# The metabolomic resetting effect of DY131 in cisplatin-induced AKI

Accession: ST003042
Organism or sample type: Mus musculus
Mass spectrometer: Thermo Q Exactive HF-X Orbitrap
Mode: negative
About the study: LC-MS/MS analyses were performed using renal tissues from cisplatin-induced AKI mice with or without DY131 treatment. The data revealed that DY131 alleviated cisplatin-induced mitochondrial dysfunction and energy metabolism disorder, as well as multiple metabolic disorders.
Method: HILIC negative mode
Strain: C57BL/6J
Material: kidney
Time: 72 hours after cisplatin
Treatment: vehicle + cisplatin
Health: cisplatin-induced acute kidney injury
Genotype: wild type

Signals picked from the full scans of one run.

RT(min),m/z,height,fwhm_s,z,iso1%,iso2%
7.06,200.056,7.6e4,5,-,-,-
7.06,166.983,4.6e4,50,-,-,-
7.06,358.125,1.9e4,5,-,-,-
7.07,332.171,1.9e5,4,-,-,-
7.07,189.076,1.2e5,4,-,-,-
7.07,204.050,8.5e4,5,-,-,-
7.07,129.055,8.5e4,32,-,-,-
7.07,206.154,3.7e4,31,-,-,-
7.09,156.990,1.4e5,73,-,-,-
7.09,308.991,7.5e4,4,-,-,-
7.09,85.003,6.9e4,33,-,-,-
7.09,71.013,3.1e4,6,-,-,-
7.09,293.175,2.0e4,29,-,-,-
7.11,174.051,2.3e5,4,-,-,-
7.11,236.987,1.8e5,11,-,-,-
7.11,287.049,1.1e5,6,-,-,-
7.11,114.018,1.0e5,51,-,-,-
7.11,314.965,9.2e4,6,-,-,-
7.11,157.122,7.0e4,27,-,-,-
7.11,300.120,6.6e4,4,-,-,-
7.11,327.001,2.9e4,9,-,-,-
7.11,162.055,2.6e4,8,-,-,-
7.12,163.023,1.3e5,6,-,-,-
7.12,190.035,8.2e4,4,-,-,-
7.12,110.024,7.7e4,205,-,-,-
7.12,172.024,7.1e4,4,-,-,-
7.12,235.991,5.6e4,7,-,-,-
7.12,123.055,2.6e4,11,-,-,-
7.14,619.069,7.3e4,4,-,-,-
7.14,187.097,5.0e4,44,-,-,-
7.14,96.008,3.0e4,6,-,-,-
7.14,355.087,2.0e4,7,-,-,-
7.15,245.077,2.3e5,6,-,-,-
7.15,226.048,1.7e5,4,-,-,-
7.15,203.030,1.2e5,5,-,-,-
7.15,196.985,1.2e5,6,-,-,-
7.15,261.109,2.9e4,5,-,-,-
7.15,158.909,2.7e4,30,-,-,-
7.17,112.050,1.8e5,97,-,-,-
7.17,262.093,4.9e4,4,-,-,-
7.17,214.995,4.3e4,4,-,-,-
7.17,279.035,2.4e4,8,-,-,-
7.17,169.061,1.8e4,15,-,-,-
7.18,116.070,1.8e5,7,-,-,-
7.18,142.050,1.5e5,6,-,-,-
7.18,220.064,8.4e4,4,-,-,-
7.18,182.042,8.2e4,4,-,-,-
7.18,164.070,2.2e4,15,-,-,-
7.20,304.139,7.8e4,4,-,-,-
7.20,274.067,5.2e4,3,-,-,-
7.20,420.054,3.8e4,3,-,-,-
7.20,247.039,3.3e4,3,-,-,-
7.20,211.996,2.7e4,7,-,-,-
7.20,194.081,1.2e4,6,-,-,-
7.21,177.039,2.6e5,4,-,-,-
7.21,154.061,2.3e5,28,-,-,-
7.21,174.991,4.6e4,28,-,-,-
7.23,226.995,1.5e5,5,-,-,-
7.23,189.051,4.1e4,4,-,-,-
7.23,299.985,3.9e4,4,-,-,-
7.23,264.108,2.7e4,5,-,-,-
7.24,418.041,7.3e4,8,2,36,-
7.24,231.062,4.0e4,6,-,-,-
7.24,100.003,2.6e4,17,-,-,-
7.24,218.006,2.1e4,17,-,-,-
7.26,543.064,6.0e4,3,-,-,-
7.26,243.027,3.5e4,4,-,-,-
7.26,563.032,2.8e4,5,-,-,-
7.26,350.015,2.3e4,5,-,-,-
7.26,92.024,2.2e4,23,-,-,-
7.26,193.037,2.1e4,4,-,-,-
7.26,223.002,1.4e4,5,-,-,-
7.28,542.080,7.4e4,4,-,-,-
7.28,172.957,6.5e4,23,-,-,-
7.28,298.033,3.6e4,6,-,-,-
7.28,597.109,3.4e4,4,-,-,-
7.28,386.033,3.1e4,6,-,-,-
7.28,280.236,1.9e4,18,-,-,-
7.28,205.070,1.7e4,4,-,-,-
7.29,296.037,1.7e5,5,-,-,-
7.29,112.936,1.6e5,5,-,-,-
7.29,233.077,4.8e4,4,-,-,-
7.29,256.022,2.9e4,5,-,-,-
7.29,153.029,1.3e4,11,-,-,-
7.31,116.034,1.4e5,7,-,-,-
7.31,257.006,1.4e5,6,-,-,-
7.31,329.011,1.2e5,6,-,-,-
7.31,247.093,8.0e4,5,-,-,-
7.31,449.079,4.2e4,6,-,-,-
7.32,258.038,3.8e4,5,-,-,-
7.32,274.104,3.7e4,5,-,-,-
7.32,237.966,2.3e4,4,-,-,-
7.32,231.941,2.1e4,5,-,-,-
7.34,307.114,7.5e4,5,-,-,-
7.34,192.066,1.2e4,10,-,-,-
7.34,359.051,1.0e4,6,-,-,-
7.35,234.061,9.5e4,5,-,-,-
7.35,158.008,6.7e4,5,-,-,-
7.35,239.077,4.9e4,13,-,-,-
7.35,437.036,3.1e4,4,-,-,-
7.35,578.042,2.2e4,6,-,-,-
7.35,192.988,1.8e4,7,-,-,-
7.35,286.014,1.4e4,4,-,-,-
7.37,188.962,1.1e5,7,-,-,-
7.37,279.566,8.0e4,4,-,-,-
7.37,168.005,7.6e4,8,-,-,-
7.37,202.035,5.5e4,4,-,-,-
7.37,242.936,3.1e4,5,-,-,-
7.37,260.088,2.8e4,9,-,-,-
7.37,388.095,2.3e4,6,-,-,-
7.37,282.945,1.8e4,6,-,-,-
7.37,304.115,1.7e4,6,-,-,-
7.37,395.022,1.6e4,10,-,-,-
7.37,295.044,1.4e4,4,-,-,-
7.39,573.076,1.1e5,6,1,16,-
7.39,227.103,4.9e4,5,-,-,-
7.39,338.000,3.5e4,5,-,-,-
7.39,278.967,2.3e4,4,-,-,-
7.39,266.940,2.2e4,9,-,-,-
7.39,170.045,1.2e4,6,-,-,-
7.40,580.046,6.4e4,4,-,-,-
7.40,506.102,4.9e4,9,-,-,-
7.40,260.957,4.6e4,4,-,-,-
7.40,210.910,2.7e4,8,-,-,-
7.40,253.217,2.1e4,20,-,-,-
7.40,294.029,1.8e4,15,-,-,-
7.42,403.555,9.1e4,4,2,30,-
7.42,180.062,6.8e4,8,-,-,-
7.42,498.042,6.5e4,8,-,-,-
7.42,458.048,3.7e4,4,-,-,-
7.42,82.953,3.6e4,23,-,-,-
7.42,145.049,2.9e4,12,-,-,-
7.42,452.080,1.5e4,6,-,-,-
7.43,516.053,1.4e5,8,-,-,-
7.43,300.109,2.5e4,4,-,-,-
7.43,261.989,2.0e4,4,-,-,-
7.45,560.080,2.1e5,4,-,-,-
7.45,283.104,1.0e5,5,-,-,-
7.45,279.071,7.3e4,4,-,-,-
7.45,194.905,4.6e4,19,-,-,-
7.45,497.023,2.7e4,4,-,-,-
7.45,335.005,1.5e4,5,-,-,-
7.46,241.022,2.2e5,6,-,-,-
7.46,288.949,4.3e4,13,-,-,-
7.46,327.181,3.6e4,39,-,-,-
7.46,242.006,1.8e4,5,-,-,-
7.46,499.045,1.4e4,7,-,-,-
7.46,194.081,1.3e4,9,-,-,-
7.46,262.953,1.1e4,5,-,-,-
7.48,188.019,8.7e4,4,-,-,-
7.48,546.063,7.6e4,9,-,-,-
7.48,226.995,5.5e4,6,-,-,-
7.48,483.043,4.7e4,5,-,-,-
7.48,528.053,4.5e4,10,-,-,-
7.48,325.184,3.2e4,30,-,-,-
7.48,306.857,2.2e4,9,-,-,-
7.48,465.032,2.2e4,7,-,-,-
7.48,196.001,2.1e4,9,-,-,-
7.48,100.003,2.1e4,7,-,-,-
7.48,314.857,1.4e4,9,-,-,-
7.48,169.086,1.4e4,9,-,-,-
7.48,287.953,1.4e4,11,-,-,-
7.50,693.117,1.7e5,4,-,-,-
7.50,557.079,1.5e5,4,-,-,-
7.50,501.053,1.2e5,4,-,-,-
7.50,319.009,8.4e4,4,-,-,-
7.50,428.058,6.1e4,4,-,-,-
7.50,135.029,6.0e4,14,-,-,-
7.50,191.019,5.9e4,24,-,-,-
7.50,253.086,5.5e4,4,-,-,-
7.50,95.951,5.2e4,22,-,-,-
7.50,312.855,3.3e4,9,-,-,-
7.50,378.083,3.0e4,4,-,-,-
7.50,309.855,2.8e4,8,-,-,-
7.50,310.854,2.5e4,9,-,-,-
7.50,295.227,1.9e4,10,-,-,-
7.50,238.869,1.6e4,8,-,-,-
7.50,235.181,1.2e4,9,-,-,-
7.51,422.025,1.2e5,5,-,-,-
7.51,179.037,7.4e4,7,-,-,-
7.51,231.968,5.8e4,3,-,-,-
7.51,156.000,3.3e4,19,-,-,-
7.51,209.030,2.5e4,7,-,-,-
7.53,184.001,9.1e4,5,-,-,-
7.53,145.061,5.4e4,5,-,-,-
7.53,250.144,2.8e4,26,-,-,-
7.54,444.022,2.6e5,5,-,-,-
7.54,166.050,6.6e4,94,-,-,-
7.54,159.065,4.0e4,15,-,-,-
7.56,195.926,1.7e5,6,-,-,-
7.56,496.073,1.2e5,6,-,-,-
7.56,79.956,1.1e5,5,-,-,-
7.56,726.022,7.6e4,4,-,-,-
7.56,248.983,6.7e4,7,-,-,-
7.56,336.036,5.2e4,6,-,-,-
7.56,232.882,4.4e4,4,-,-,-
7.56,168.102,2.3e4,8,-,-,-
7.57,116.070,1.3e5,190,-,-,-
7.57,343.020,1.1e5,7,-,-,-
7.57,287.016,1.1e5,7,-,-,-
